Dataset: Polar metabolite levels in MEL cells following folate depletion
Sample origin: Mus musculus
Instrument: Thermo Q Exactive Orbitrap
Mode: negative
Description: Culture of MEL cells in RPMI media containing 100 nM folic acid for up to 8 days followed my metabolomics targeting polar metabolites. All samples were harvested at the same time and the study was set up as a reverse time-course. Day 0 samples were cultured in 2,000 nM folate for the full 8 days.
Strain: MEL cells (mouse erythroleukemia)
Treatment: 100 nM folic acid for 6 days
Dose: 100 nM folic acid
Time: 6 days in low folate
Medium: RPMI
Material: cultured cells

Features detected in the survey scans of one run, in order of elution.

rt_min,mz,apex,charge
19.99,90.936,3.8e4,-
19.99,114.926,3.2e4,-
19.99,798.585,3.0e4,-
20.02,536.731,3.9e5,1
20.02,232.906,3.0e5,-
20.02,314.852,2.1e5,-
20.02,194.950,1.2e5,-
20.02,750.560,1.1e5,1
20.02,150.960,1.1e5,-
20.02,852.516,6.1e4,-
20.02,134.047,5.7e4,-
20.02,316.850,5.1e4,-
20.02,876.495,3.2e4,-
20.02,302.859,2.7e4,-
20.04,156.940,1.7e5,-
20.04,340.815,1.6e5,-
20.04,98.949,1.3e5,-
20.04,188.903,8.3e4,-
20.04,270.849,8.1e4,-
20.04,788.515,6.0e4,-
20.04,276.896,5.7e4,-
20.04,890.471,5.7e4,-
20.04,370.807,5.6e4,-
20.04,339.820,5.4e4,-
20.04,598.733,5.3e4,-
20.04,431.745,4.4e4,-
20.04,134.926,4.2e4,-
20.04,854.516,3.7e4,-
20.04,594.665,3.6e4,-
20.04,585.680,3.0e4,-
20.04,210.883,3.0e4,-
20.04,310.795,2.9e4,-
20.04,144.955,2.9e4,-
20.04,236.762,2.8e4,-
20.06,340.831,1.2e5,-
20.06,176.939,9.0e4,-
20.06,72.972,5.2e4,-
20.06,119.961,4.0e4,-
20.06,127.040,3.2e4,-
20.06,160.883,2.8e4,-
